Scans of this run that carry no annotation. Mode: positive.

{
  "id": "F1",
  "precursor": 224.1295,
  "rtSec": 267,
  "msms": [[182.064, 482], [174.982, 794], [167.088, 491], [156.975, 1000], [153.107, 384], [150.095, 643], [140.956, 509], [138.965, 562], [134.942, 598], [120.953, 696]]
}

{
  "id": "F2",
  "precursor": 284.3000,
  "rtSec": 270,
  "msms": [[269.112, 585], [266.159, 532], [206.930, 458], [205.082, 638], [198.932, 1000], [194.918, 458], [174.091, 489], [156.931, 542], [150.035, 521], [95.087, 479]]
}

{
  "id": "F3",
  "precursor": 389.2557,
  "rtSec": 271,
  "msms": [[389.251, 1000], [380.261, 159], [372.877, 163], [369.870, 201], [340.384, 173], [329.359, 156], [319.896, 159], [304.859, 152], [275.884, 187], [149.021, 459]]
}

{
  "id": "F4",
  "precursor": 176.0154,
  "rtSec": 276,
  "msms": [[170.959, 522], [158.966, 1000], [157.955, 522], [149.110, 456], [149.080, 456], [142.941, 456], [141.962, 456], [138.948, 578], [134.940, 544], [120.952, 489]]
}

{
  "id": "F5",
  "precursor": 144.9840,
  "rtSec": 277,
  "msms": [[134.939, 351], [129.974, 377], [124.992, 333], [121.966, 333], [116.042, 114], [115.973, 1000], [105.077, 290], [63.083, 53]]
}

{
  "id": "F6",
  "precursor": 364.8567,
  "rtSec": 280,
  "msms": [[364.852, 455], [363.281, 358], [363.171, 406], [362.272, 350], [278.887, 366], [277.095, 342], [268.176, 358], [164.837, 358], [140.141, 1000], [118.971, 415]]
}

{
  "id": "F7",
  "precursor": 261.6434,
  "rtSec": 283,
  "msms": [[244.934, 1000], [236.948, 766], [226.923, 766], [225.938, 430], [219.080, 430], [190.908, 551], [181.927, 523], [156.999, 430], [146.947, 505], [138.990, 430]]
}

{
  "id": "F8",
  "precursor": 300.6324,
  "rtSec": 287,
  "msms": [[261.925, 1000], [251.915, 793], [245.131, 948], [243.119, 931], [220.197, 879], [179.050, 931], [158.122, 965], [143.086, 793], [135.080, 983], [109.099, 845]]
}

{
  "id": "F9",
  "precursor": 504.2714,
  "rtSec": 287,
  "msms": [[504.270, 1000], [471.732, 453], [428.409, 391], [388.847, 375], [354.919, 398], [344.960, 438], [316.385, 383], [308.026, 367], [296.860, 383], [260.115, 367]]
}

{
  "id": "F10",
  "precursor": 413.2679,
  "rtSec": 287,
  "msms": [[410.986, 1000], [385.132, 443], [363.869, 526], [359.244, 485], [319.882, 495], [311.915, 433], [261.855, 474], [207.193, 557], [124.958, 464], [119.082, 474]]
}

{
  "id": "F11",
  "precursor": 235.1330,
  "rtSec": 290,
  "msms": [[218.935, 1000], [216.938, 582], [200.950, 394], [188.930, 385], [158.977, 328], [152.965, 402], [150.970, 320], [122.966, 328], [121.948, 320], [120.986, 394]]
}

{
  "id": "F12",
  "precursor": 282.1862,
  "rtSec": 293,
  "msms": [[221.932, 220], [185.141, 206], [184.135, 297], [184.110, 1000], [180.978, 215], [171.079, 206], [136.072, 254], [121.034, 215], [120.927, 211], [91.059, 225]]
}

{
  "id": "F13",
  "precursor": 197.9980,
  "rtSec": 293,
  "msms": [[179.058, 467], [174.975, 1000], [158.965, 458], [156.966, 701], [146.037, 570], [141.178, 402], [140.967, 477], [120.953, 636], [116.976, 822], [116.942, 411]]
}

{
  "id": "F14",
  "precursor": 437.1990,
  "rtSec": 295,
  "msms": [[437.194, 1000], [384.859, 280], [379.869, 327], [346.144, 345], [307.251, 280], [300.882, 554], [253.196, 286], [252.911, 292], [232.968, 268], [109.066, 262]]
}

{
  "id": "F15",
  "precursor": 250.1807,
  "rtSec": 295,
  "msms": [[234.952, 495], [198.929, 1000], [183.118, 448], [180.095, 533], [176.904, 467], [175.905, 495], [160.963, 457], [156.087, 428], [123.079, 419], [115.964, 419]]
}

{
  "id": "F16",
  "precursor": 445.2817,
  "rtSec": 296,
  "msms": [[400.356, 846], [392.837, 962], [369.318, 885], [337.262, 846], [267.176, 885], [223.857, 885], [213.170, 1000], [192.884, 807], [185.100, 1000], [117.075, 942]]
}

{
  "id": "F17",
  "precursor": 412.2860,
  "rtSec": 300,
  "msms": [[397.213, 827], [369.869, 810], [334.090, 948], [331.219, 827], [319.871, 827], [319.238, 827], [307.865, 1000], [304.897, 793], [250.143, 862], [119.089, 793]]
}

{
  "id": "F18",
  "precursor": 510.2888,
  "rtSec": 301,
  "msms": [[510.281, 1000], [456.243, 438], [425.133, 455], [407.103, 463], [388.185, 397], [333.174, 405], [147.119, 347], [141.001, 438], [123.075, 421], [110.070, 471]]
}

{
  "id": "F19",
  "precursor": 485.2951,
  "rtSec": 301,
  "msms": [[466.310, 492], [431.288, 324], [430.300, 557], [412.285, 1000], [400.373, 270], [387.836, 265], [364.853, 351], [360.166, 303], [337.261, 454], [306.216, 303]]
}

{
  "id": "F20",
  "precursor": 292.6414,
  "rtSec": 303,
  "msms": [[271.134, 774], [244.148, 1000], [242.906, 761], [239.884, 662], [234.048, 718], [216.120, 747], [214.141, 831], [207.062, 690], [182.118, 676], [160.128, 845]]
}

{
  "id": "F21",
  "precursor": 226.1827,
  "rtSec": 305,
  "msms": [[196.921, 526], [184.967, 748], [178.911, 495], [163.076, 631], [156.971, 1000], [141.962, 484], [140.980, 663], [138.962, 821], [104.956, 474], [101.952, 579]]
}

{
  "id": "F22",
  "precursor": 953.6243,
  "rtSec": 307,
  "msms": [[830.697, 234], [714.753, 234], [688.213, 216], [621.339, 210], [590.239, 245], [512.808, 270], [491.296, 210], [488.293, 1000], [391.233, 245], [368.187, 281]]
}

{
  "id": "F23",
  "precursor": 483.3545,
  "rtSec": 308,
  "msms": [[413.287, 360], [412.284, 822], [338.252, 292], [337.249, 1000], [319.243, 390], [318.222, 250], [280.928, 246], [227.145, 555], [209.133, 313], [133.103, 250]]
}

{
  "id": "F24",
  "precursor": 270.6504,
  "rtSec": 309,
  "msms": [[253.111, 438], [244.132, 1000], [231.148, 454], [223.113, 431], [194.114, 492], [168.995, 485], [146.109, 415], [123.078, 415], [107.090, 562], [105.070, 762]]
}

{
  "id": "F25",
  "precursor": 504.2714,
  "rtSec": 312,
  "msms": [[502.437, 984], [470.259, 734], [457.532, 750], [403.945, 1000], [350.863, 672], [338.891, 875], [304.887, 703], [278.243, 750], [276.161, 734], [105.077, 734]]
}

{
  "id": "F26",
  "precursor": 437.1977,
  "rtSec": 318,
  "msms": [[437.193, 1000], [435.240, 139], [420.019, 167], [314.173, 155], [310.904, 182], [286.133, 221], [272.890, 136], [253.865, 173], [244.905, 173], [141.153, 133]]
}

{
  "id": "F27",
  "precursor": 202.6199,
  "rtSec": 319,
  "msms": [[201.081, 1000], [200.970, 410], [166.087, 410], [159.948, 326], [152.957, 354], [138.962, 340], [138.936, 319], [117.073, 299], [115.051, 319], [114.955, 333]]
}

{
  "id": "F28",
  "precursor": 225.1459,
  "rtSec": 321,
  "msms": [[174.986, 556], [171.103, 911], [148.954, 341], [139.007, 444], [138.964, 1000], [126.964, 526], [122.971, 407], [116.978, 378], [116.020, 422], [113.946, 348]]
}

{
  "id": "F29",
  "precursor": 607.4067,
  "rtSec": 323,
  "msms": [[545.225, 830], [530.831, 830], [497.275, 755], [494.412, 849], [389.138, 792], [387.859, 1000], [373.015, 962], [331.092, 717], [188.017, 717], [133.080, 774]]
}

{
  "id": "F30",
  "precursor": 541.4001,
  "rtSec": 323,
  "msms": [[480.483, 716], [437.182, 905], [407.682, 642], [392.889, 748], [349.894, 526], [223.182, 642], [166.079, 653], [118.096, 916], [117.093, 547], [115.076, 1000]]
}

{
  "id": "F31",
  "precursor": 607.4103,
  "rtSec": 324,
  "msms": [[607.402, 1000], [548.255, 448], [508.994, 448], [492.463, 431], [437.200, 405], [393.193, 396], [268.124, 414], [261.108, 431], [223.099, 414], [66.896, 379]]
}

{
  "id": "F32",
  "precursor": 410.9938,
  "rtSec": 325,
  "msms": [[410.990, 1000], [408.988, 532], [370.883, 61], [367.932, 81], [356.920, 60], [355.921, 146], [354.930, 123], [353.919, 309], [351.924, 164], [301.141, 54]]
}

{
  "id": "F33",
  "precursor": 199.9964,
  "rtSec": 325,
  "msms": [[176.979, 828], [174.985, 1000], [161.125, 505], [156.971, 785], [156.966, 796], [140.949, 570], [139.963, 527], [138.960, 527], [122.948, 753], [102.954, 505]]
}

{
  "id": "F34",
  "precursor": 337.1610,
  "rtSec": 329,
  "msms": [[294.916, 398], [277.135, 308], [234.916, 338], [219.905, 421], [218.135, 308], [189.124, 421], [174.977, 353], [167.032, 331], [149.024, 1000], [111.081, 323]]
}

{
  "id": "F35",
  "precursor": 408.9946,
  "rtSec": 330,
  "msms": [[408.989, 1000], [335.113, 368], [318.903, 384], [287.913, 398], [283.291, 406], [235.139, 391], [197.998, 368], [191.174, 398], [183.086, 504], [95.083, 391]]
}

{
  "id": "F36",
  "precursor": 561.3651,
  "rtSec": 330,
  "msms": [[479.828, 896], [455.295, 879], [364.811, 827], [347.159, 810], [325.976, 1000], [314.903, 913], [293.123, 793], [288.923, 862], [265.143, 948], [201.001, 810]]
}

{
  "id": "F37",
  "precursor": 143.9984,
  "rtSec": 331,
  "msms": [[131.960, 278], [128.061, 1000], [118.973, 120], [103.956, 324]]
}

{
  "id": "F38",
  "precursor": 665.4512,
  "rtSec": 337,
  "msms": [[614.345, 754], [607.380, 639], [560.840, 672], [556.146, 639], [533.780, 689], [519.189, 689], [438.200, 672], [437.198, 1000], [430.794, 738], [407.654, 770]]
}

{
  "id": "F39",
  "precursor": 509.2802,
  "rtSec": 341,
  "msms": [[509.273, 1000], [430.955, 468], [361.095, 564], [356.861, 436], [285.161, 553], [265.008, 479], [259.083, 500], [230.037, 585], [214.252, 436], [207.093, 458]]
}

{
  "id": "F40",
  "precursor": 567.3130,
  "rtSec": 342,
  "msms": [[564.863, 557], [564.351, 545], [520.936, 512], [508.797, 580], [413.497, 682], [328.025, 637], [199.031, 637], [139.115, 557], [115.130, 557], [114.130, 1000]]
}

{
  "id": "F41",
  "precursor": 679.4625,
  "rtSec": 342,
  "msms": [[457.307, 678], [446.762, 693], [437.017, 758], [425.864, 661], [420.263, 693], [304.835, 758], [266.137, 661], [262.219, 710], [167.109, 742], [103.047, 1000]]
}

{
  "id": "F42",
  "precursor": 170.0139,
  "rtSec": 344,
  "msms": [[152.955, 369], [134.942, 748], [131.090, 515], [116.970, 485], [116.932, 1000], [115.055, 262], [94.072, 447]]
}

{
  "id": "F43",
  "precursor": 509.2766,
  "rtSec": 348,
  "msms": [[509.271, 1000], [507.248, 748], [477.272, 348], [437.204, 415], [399.329, 378], [364.815, 400], [345.205, 378], [329.410, 333], [317.030, 370], [107.088, 333]]
}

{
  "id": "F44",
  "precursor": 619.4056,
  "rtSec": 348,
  "msms": [[619.398, 798], [573.742, 479], [573.085, 511], [537.247, 479], [510.562, 468], [505.166, 447], [489.499, 617], [482.745, 575], [437.192, 1000], [406.160, 468]]
}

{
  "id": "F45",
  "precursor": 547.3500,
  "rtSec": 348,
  "msms": [[547.348, 1000], [438.186, 340], [437.195, 354], [422.944, 340], [407.263, 340], [401.975, 361], [302.885, 354], [279.332, 395], [261.143, 333], [104.110, 320]]
}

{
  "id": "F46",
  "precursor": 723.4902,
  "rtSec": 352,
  "msms": [[723.482, 1000], [545.885, 423], [453.547, 471], [453.170, 596], [437.191, 817], [402.490, 433], [308.166, 539], [287.231, 510], [119.071, 414], [118.096, 539]]
}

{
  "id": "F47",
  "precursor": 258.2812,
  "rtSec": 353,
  "msms": [[250.212, 156], [214.179, 156], [147.104, 267], [146.096, 317], [144.078, 156], [134.105, 206], [133.087, 1000], [119.087, 149], [93.069, 156], [84.092, 165]]
}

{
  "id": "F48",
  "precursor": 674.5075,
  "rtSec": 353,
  "msms": [[655.096, 400], [527.288, 495], [474.854, 524], [438.212, 419], [437.195, 1000], [406.878, 495], [175.167, 467], [163.112, 400], [121.106, 571], [117.091, 734]]
}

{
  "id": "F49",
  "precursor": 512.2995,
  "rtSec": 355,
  "msms": [[510.563, 615], [510.278, 1000], [509.272, 759], [429.844, 500], [365.138, 452], [353.870, 414], [313.083, 471], [245.069, 500], [136.082, 461], [131.079, 423]]
}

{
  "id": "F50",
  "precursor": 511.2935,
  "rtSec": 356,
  "msms": [[511.290, 1000], [509.272, 423], [444.001, 137], [426.303, 126], [324.390, 128], [255.125, 114], [245.141, 102], [242.069, 119], [203.049, 114], [201.009, 123]]
}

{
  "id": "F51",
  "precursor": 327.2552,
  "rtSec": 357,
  "msms": [[260.896, 433], [239.105, 417], [233.144, 525], [233.110, 1000], [225.077, 417], [185.125, 433], [161.102, 475], [149.132, 708], [122.105, 417], [95.085, 633]]
}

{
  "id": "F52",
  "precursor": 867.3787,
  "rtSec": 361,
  "msms": [[772.680, 92], [496.810, 92], [456.169, 94], [455.167, 122], [454.172, 303], [453.167, 1000], [437.197, 107], [414.866, 92], [395.299, 96], [363.182, 85]]
}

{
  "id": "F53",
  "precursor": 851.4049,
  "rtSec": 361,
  "msms": [[837.147, 109], [832.409, 79], [808.012, 83], [705.516, 111], [439.204, 134], [438.197, 166], [437.191, 1000], [318.804, 79], [226.944, 105], [195.111, 85]]
}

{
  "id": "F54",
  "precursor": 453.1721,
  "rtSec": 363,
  "msms": [[453.172, 1000], [359.867, 487], [323.978, 414], [319.082, 450], [283.962, 459], [266.000, 441], [257.075, 423], [225.920, 441], [213.004, 414], [73.882, 406]]
}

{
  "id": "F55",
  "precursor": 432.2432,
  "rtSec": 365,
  "msms": [[362.219, 261], [323.176, 266], [255.113, 261], [245.097, 319], [219.106, 261], [135.080, 454], [133.064, 396], [120.091, 406], [119.086, 1000], [91.060, 304]]
}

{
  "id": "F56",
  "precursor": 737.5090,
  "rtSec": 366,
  "msms": [[737.500, 1000], [597.959, 109], [579.837, 107], [567.202, 103], [518.101, 107], [509.268, 103], [438.194, 230], [437.192, 354], [125.096, 121], [115.077, 119]]
}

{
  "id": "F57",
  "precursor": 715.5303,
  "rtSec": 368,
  "msms": [[481.247, 398], [438.216, 391], [437.192, 562], [321.179, 391], [303.082, 391], [251.142, 414], [233.178, 383], [175.130, 1000], [131.090, 359], [117.089, 766]]
}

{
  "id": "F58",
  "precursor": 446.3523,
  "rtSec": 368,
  "msms": [[446.346, 222], [298.048, 186], [236.149, 1000], [225.005, 163], [190.993, 157], [173.957, 193], [144.102, 183], [121.102, 157], [107.086, 157], [96.089, 177]]
}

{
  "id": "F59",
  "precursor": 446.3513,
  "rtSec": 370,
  "msms": [[446.345, 329], [428.329, 247], [382.932, 192], [323.173, 185], [285.248, 202], [237.147, 291], [236.148, 1000], [236.053, 185], [211.062, 188], [162.111, 336]]
}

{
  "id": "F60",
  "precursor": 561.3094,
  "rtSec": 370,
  "msms": [[506.230, 412], [505.232, 1000], [470.536, 481], [404.954, 420], [299.996, 443], [230.251, 420], [154.047, 435], [146.986, 779], [105.106, 481], [104.110, 412]]
}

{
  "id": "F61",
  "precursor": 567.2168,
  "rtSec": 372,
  "msms": [[567.211, 1000], [564.396, 380], [534.842, 465], [531.189, 373], [300.992, 373], [258.302, 380], [207.102, 507], [184.071, 669], [146.982, 366], [112.992, 373]]
}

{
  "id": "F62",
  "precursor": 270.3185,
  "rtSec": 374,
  "msms": [[270.315, 948], [159.194, 249], [158.995, 136], [158.189, 1000], [158.083, 146], [152.957, 175], [134.958, 136], [131.083, 139], [125.090, 146], [98.985, 133]]
}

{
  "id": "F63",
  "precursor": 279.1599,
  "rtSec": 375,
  "msms": [[256.976, 377], [254.058, 369], [238.917, 354], [224.130, 1000], [191.067, 385], [190.185, 400], [154.097, 415], [149.025, 592], [117.023, 377], [114.966, 408]]
}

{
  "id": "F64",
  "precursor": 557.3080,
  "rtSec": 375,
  "msms": [[458.533, 916], [428.389, 676], [327.210, 774], [289.153, 1000], [239.237, 930], [233.091, 845], [195.006, 620], [184.072, 718], [117.067, 634], [116.106, 718]]
}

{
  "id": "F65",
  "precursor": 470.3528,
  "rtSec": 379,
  "msms": [[454.328, 112], [452.333, 146], [381.264, 229], [335.212, 121], [305.130, 132], [288.833, 141], [243.297, 114], [237.151, 166], [236.148, 1000], [171.121, 110]]
}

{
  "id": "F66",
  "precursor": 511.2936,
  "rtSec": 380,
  "msms": [[509.299, 627], [397.221, 579], [325.004, 651], [265.141, 627], [240.940, 699], [215.130, 567], [155.046, 627], [137.136, 567], [132.102, 1000], [123.114, 639]]
}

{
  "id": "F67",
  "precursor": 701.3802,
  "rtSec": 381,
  "msms": [[701.371, 1000], [657.503, 70], [482.829, 64], [437.202, 91], [360.691, 90], [348.169, 64], [223.206, 63], [179.173, 63], [167.032, 67], [163.056, 95]]
}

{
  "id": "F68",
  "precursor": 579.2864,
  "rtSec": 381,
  "msms": [[497.143, 183], [354.271, 224], [353.264, 1000], [289.147, 168], [267.160, 165], [242.281, 264], [230.990, 177], [164.919, 165], [135.053, 165], [120.068, 168]]
}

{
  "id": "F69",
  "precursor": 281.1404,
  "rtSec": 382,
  "msms": [[262.941, 420], [224.127, 1000], [223.027, 473], [220.074, 405], [200.068, 511], [149.021, 740], [119.082, 527], [109.070, 405], [107.092, 420], [93.079, 397]]
}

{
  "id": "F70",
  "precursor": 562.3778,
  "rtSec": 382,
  "msms": [[562.378, 1000], [507.250, 295], [319.188, 171], [299.138, 175], [289.144, 175], [253.108, 171], [146.981, 178], [132.101, 269], [109.114, 171], [104.107, 383]]
}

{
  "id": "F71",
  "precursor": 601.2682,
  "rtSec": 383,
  "msms": [[601.266, 1000], [599.237, 593], [339.191, 441], [338.268, 500], [323.160, 848], [221.150, 475], [213.082, 475], [207.131, 695], [185.081, 534], [104.104, 449]]
}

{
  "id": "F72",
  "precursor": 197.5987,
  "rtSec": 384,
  "msms": [[176.013, 203], [174.990, 325], [174.969, 318], [165.086, 409], [156.959, 325], [156.079, 1000], [148.062, 217], [147.070, 374], [138.948, 297], [138.069, 381]]
}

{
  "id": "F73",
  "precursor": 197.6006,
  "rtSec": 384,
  "msms": [[186.087, 355], [177.084, 980], [175.971, 434], [165.087, 1000], [159.073, 520], [157.073, 395], [156.079, 1000], [138.950, 645], [123.037, 415], [116.974, 493]]
}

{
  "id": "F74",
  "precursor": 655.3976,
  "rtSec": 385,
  "msms": [[316.293, 155], [314.274, 216], [313.310, 152], [313.275, 1000], [257.245, 253], [239.237, 688], [221.227, 202], [204.066, 163], [181.069, 143], [163.062, 295]]
}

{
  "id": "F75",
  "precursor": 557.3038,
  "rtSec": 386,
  "msms": [[467.273, 185], [375.202, 166], [352.147, 220], [313.275, 1000], [303.221, 194], [242.284, 245], [239.234, 567], [123.120, 500], [111.052, 162], [109.101, 280]]
}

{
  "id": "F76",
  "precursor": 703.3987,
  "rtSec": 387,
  "msms": [[660.006, 654], [620.795, 617], [566.321, 1000], [438.258, 642], [379.242, 642], [375.264, 617], [372.681, 704], [341.182, 778], [181.091, 667], [131.083, 766]]
}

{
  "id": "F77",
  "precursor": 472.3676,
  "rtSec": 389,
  "msms": [[472.364, 504], [454.352, 224], [347.273, 194], [257.113, 198], [237.154, 325], [236.148, 1000], [188.974, 190], [167.112, 224], [104.106, 306], [95.081, 179]]
}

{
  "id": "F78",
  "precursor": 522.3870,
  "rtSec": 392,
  "msms": [[520.377, 127], [505.366, 110], [504.370, 248], [289.149, 112], [257.304, 77], [256.300, 102], [237.150, 228], [236.149, 1000], [184.070, 153], [144.102, 113]]
}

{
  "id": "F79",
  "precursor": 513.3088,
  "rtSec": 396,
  "msms": [[513.305, 1000], [511.579, 89], [489.279, 78], [337.186, 103], [314.928, 94], [253.256, 86], [249.184, 86], [242.281, 132], [184.077, 83], [135.120, 78]]
}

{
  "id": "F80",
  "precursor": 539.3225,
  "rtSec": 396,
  "msms": [[539.318, 1000], [537.333, 527], [299.193, 218], [287.236, 279], [243.295, 210], [189.124, 328], [179.103, 229], [177.161, 225], [135.080, 229], [107.081, 221]]
}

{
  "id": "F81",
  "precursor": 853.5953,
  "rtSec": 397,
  "msms": [[850.542, 635], [809.013, 556], [701.096, 603], [696.645, 714], [691.506, 540], [590.395, 635], [573.242, 1000], [561.329, 762], [392.317, 540], [301.151, 556]]
}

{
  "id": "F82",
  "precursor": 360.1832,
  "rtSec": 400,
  "msms": [[357.877, 912], [300.993, 859], [279.160, 894], [251.896, 894], [214.887, 859], [197.022, 1000], [194.905, 824], [184.006, 877], [179.119, 789], [153.048, 824]]
}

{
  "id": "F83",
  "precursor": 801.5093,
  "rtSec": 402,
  "msms": [[801.513, 1000], [786.634, 274], [657.691, 388], [644.093, 299], [633.945, 325], [546.183, 268], [512.237, 299], [453.208, 318], [288.082, 280], [127.072, 318]]
}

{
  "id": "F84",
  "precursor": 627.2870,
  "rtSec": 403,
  "msms": [[627.281, 876], [625.393, 465], [610.278, 329], [609.267, 1000], [539.261, 665], [538.255, 441], [533.259, 429], [329.200, 347], [235.161, 300], [231.104, 294]]
}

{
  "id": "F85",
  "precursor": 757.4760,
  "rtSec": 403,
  "msms": [[757.468, 1000], [755.630, 452], [588.414, 461], [391.202, 471], [384.098, 452], [375.005, 433], [364.876, 414], [306.101, 433], [196.863, 461], [167.109, 471]]
}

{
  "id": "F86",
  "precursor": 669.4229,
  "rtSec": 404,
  "msms": [[669.422, 1000], [609.288, 202], [601.273, 202], [601.258, 239], [590.767, 175], [563.222, 172], [457.263, 190], [401.313, 187], [375.205, 179], [197.047, 179]]
}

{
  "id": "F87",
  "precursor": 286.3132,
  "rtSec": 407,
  "msms": [[259.204, 277], [233.078, 268], [172.072, 263], [169.021, 244], [146.111, 423], [135.081, 272], [131.002, 1000], [110.980, 244], [108.966, 263], [100.992, 253]]
}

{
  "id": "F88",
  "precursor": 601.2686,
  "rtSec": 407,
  "msms": [[601.265, 1000], [333.170, 92], [319.178, 107], [305.151, 77], [240.122, 83], [221.151, 259], [220.177, 74], [187.145, 75], [123.039, 107], [117.058, 83]]
}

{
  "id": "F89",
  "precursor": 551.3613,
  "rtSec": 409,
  "msms": [[551.358, 1000], [549.401, 109], [549.316, 163], [548.394, 501], [544.296, 99], [444.303, 130], [416.241, 122], [366.703, 97], [236.150, 266], [100.112, 99]]
}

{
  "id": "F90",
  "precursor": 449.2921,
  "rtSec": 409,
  "msms": [[447.292, 1000], [447.245, 899], [419.178, 674], [365.191, 607], [280.301, 585], [274.902, 562], [246.176, 629], [179.074, 629], [165.038, 618], [159.122, 776]]
}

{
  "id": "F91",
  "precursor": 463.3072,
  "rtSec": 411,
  "msms": [[463.305, 1000], [437.817, 109], [375.807, 78], [337.162, 143], [335.197, 83], [291.905, 79], [283.158, 81], [174.904, 84], [171.064, 81], [109.108, 76]]
}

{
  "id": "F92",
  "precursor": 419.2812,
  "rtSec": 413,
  "msms": [[419.278, 1000], [333.171, 115], [321.144, 137], [311.153, 108], [293.136, 102], [285.105, 135], [270.318, 93], [222.068, 92], [181.050, 105], [146.980, 95]]
}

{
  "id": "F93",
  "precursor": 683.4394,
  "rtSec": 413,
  "msms": [[683.437, 1000], [551.938, 181], [433.085, 181], [420.173, 181], [392.246, 181], [350.896, 208], [279.130, 189], [256.296, 200], [217.157, 170], [179.018, 196]]
}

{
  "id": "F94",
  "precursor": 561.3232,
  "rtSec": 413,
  "msms": [[561.320, 1000], [558.306, 300], [449.231, 435], [448.220, 406], [445.650, 341], [351.149, 312], [294.176, 494], [293.172, 706], [289.154, 406], [172.041, 318]]
}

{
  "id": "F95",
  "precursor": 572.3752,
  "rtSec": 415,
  "msms": [[483.302, 409], [457.178, 425], [394.120, 402], [389.306, 677], [380.175, 402], [301.144, 559], [293.173, 1000], [247.208, 527], [184.072, 386], [124.061, 457]]
}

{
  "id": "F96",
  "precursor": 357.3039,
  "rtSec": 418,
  "msms": [[321.910, 541], [316.300, 510], [267.896, 490], [258.298, 592], [153.130, 449], [153.057, 459], [139.110, 1000], [135.117, 459], [113.098, 571], [105.069, 479]]
}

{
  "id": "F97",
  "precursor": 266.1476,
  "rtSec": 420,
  "msms": [[261.108, 381], [246.949, 449], [204.026, 398], [186.908, 466], [156.036, 407], [150.025, 398], [132.006, 483], [131.001, 1000], [123.117, 449], [112.990, 381]]
}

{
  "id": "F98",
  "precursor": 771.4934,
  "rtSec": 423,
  "msms": [[771.486, 1000], [725.430, 189], [461.273, 173], [460.260, 181], [419.181, 185], [376.251, 245], [375.256, 277], [357.018, 189], [326.170, 173], [157.118, 177]]
}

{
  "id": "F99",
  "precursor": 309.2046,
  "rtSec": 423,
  "msms": [[294.926, 455], [164.914, 455], [151.073, 555], [149.022, 618], [135.085, 1000], [135.041, 563], [125.030, 500], [124.987, 409], [123.041, 636], [121.097, 427]]
}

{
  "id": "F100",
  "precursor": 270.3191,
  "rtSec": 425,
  "msms": [[226.923, 438], [194.988, 404], [184.073, 368], [159.188, 404], [136.063, 737], [123.121, 421], [119.086, 509], [109.109, 342], [100.048, 438], [99.043, 1000]]
}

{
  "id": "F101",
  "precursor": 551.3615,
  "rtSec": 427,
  "msms": [[551.355, 1000], [548.358, 34], [532.403, 43], [455.151, 38], [443.985, 36], [271.315, 54], [270.316, 123], [261.147, 41], [236.148, 58], [153.063, 33]]
}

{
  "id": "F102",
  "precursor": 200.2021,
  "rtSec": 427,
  "msms": [[168.972, 307], [166.960, 270], [159.002, 337], [144.995, 245], [138.960, 1000], [138.945, 307], [131.962, 313], [121.971, 276], [121.034, 356], [116.931, 319]]
}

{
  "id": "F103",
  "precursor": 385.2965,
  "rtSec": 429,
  "msms": [[385.298, 1000], [300.127, 275], [287.309, 401], [268.313, 305], [212.127, 270], [153.055, 359], [129.074, 299], [123.119, 270], [109.120, 275], [109.059, 287]]
}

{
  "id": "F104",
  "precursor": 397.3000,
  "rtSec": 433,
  "msms": [[255.208, 312], [220.195, 306], [215.953, 318], [197.011, 295], [184.092, 341], [123.119, 295], [121.063, 428], [119.084, 1000], [109.098, 347], [90.110, 306]]
}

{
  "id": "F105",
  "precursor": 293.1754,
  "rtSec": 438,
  "msms": [[242.967, 486], [223.069, 438], [203.040, 438], [180.954, 428], [173.084, 428], [163.109, 438], [154.941, 628], [136.929, 1000], [118.918, 838], [99.063, 524]]
}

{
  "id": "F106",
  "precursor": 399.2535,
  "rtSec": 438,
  "msms": [[317.891, 616], [287.318, 674], [286.312, 581], [225.040, 570], [198.971, 651], [153.070, 616], [121.105, 628], [121.062, 558], [119.086, 1000], [107.086, 651]]
}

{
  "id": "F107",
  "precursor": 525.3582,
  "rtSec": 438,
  "msms": [[525.352, 1000], [522.604, 155], [423.423, 175], [414.785, 152], [389.197, 158], [382.336, 144], [298.336, 144], [277.108, 141], [186.087, 169], [119.086, 158]]
}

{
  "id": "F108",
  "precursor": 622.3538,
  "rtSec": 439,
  "msms": [[622.345, 1000], [619.438, 554], [531.832, 297], [359.754, 292], [354.657, 332], [351.206, 314], [349.175, 611], [337.153, 274], [299.077, 292], [265.164, 286]]
}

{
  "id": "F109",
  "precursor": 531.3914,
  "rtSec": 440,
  "msms": [[459.322, 909], [385.230, 946], [351.176, 836], [349.206, 964], [277.099, 855], [228.097, 927], [213.106, 873], [185.131, 1000], [172.107, 818], [117.088, 891]]
}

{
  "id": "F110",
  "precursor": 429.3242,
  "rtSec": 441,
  "msms": [[429.320, 1000], [388.357, 49], [379.013, 51], [369.384, 51], [363.182, 62], [315.186, 53], [311.294, 65], [254.131, 60], [225.101, 59], [205.148, 51]]
}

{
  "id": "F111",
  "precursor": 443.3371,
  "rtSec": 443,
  "msms": [[443.332, 1000], [333.174, 189], [316.236, 193], [274.728, 216], [240.180, 174], [236.154, 197], [232.012, 174], [197.075, 224], [177.156, 208], [158.080, 205]]
}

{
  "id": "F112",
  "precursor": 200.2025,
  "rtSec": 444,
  "msms": [[161.075, 338], [153.026, 324], [139.959, 331], [138.966, 1000], [131.086, 345], [125.032, 381], [122.951, 388], [120.951, 367], [118.941, 396], [116.978, 388]]
}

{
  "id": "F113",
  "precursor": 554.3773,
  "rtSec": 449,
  "msms": [[551.359, 1000], [498.145, 561], [445.130, 594], [385.178, 582], [366.219, 594], [361.197, 660], [318.854, 561], [291.210, 571], [239.154, 527], [107.082, 582]]
}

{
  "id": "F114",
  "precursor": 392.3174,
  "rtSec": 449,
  "msms": [[374.291, 471], [315.117, 281], [281.192, 270], [276.197, 535], [264.189, 299], [262.176, 1000], [229.141, 281], [171.123, 328], [136.075, 305], [123.042, 281]]
}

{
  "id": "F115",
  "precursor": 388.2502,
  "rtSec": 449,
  "msms": [[362.928, 495], [328.868, 587], [276.123, 1000], [273.107, 486], [236.163, 449], [203.111, 459], [149.981, 440], [149.023, 615], [108.085, 468], [97.069, 468]]
}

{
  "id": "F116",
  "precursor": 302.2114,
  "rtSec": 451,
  "msms": [[195.111, 576], [183.118, 606], [167.104, 535], [153.053, 485], [133.099, 475], [119.086, 636], [105.070, 1000], [95.052, 505], [91.053, 505], [89.079, 646]]
}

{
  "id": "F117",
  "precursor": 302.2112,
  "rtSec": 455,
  "msms": [[261.076, 580], [179.103, 545], [167.101, 523], [163.114, 580], [156.040, 580], [147.116, 932], [135.115, 545], [119.084, 557], [117.075, 534], [105.068, 1000]]
}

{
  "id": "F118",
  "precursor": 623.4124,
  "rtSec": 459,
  "msms": [[623.407, 1000], [621.413, 271], [621.341, 243], [605.388, 337], [547.347, 188], [541.264, 181], [450.814, 174], [361.247, 181], [286.309, 174], [262.187, 170]]
}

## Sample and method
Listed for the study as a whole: Acropora, Porites
Instrument: maXis
Run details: material: coral or algae tissue disc; method: maXis qTOF positive mode; setting: Malden island; transect sample: D; extract: 70% methanol
Dataset: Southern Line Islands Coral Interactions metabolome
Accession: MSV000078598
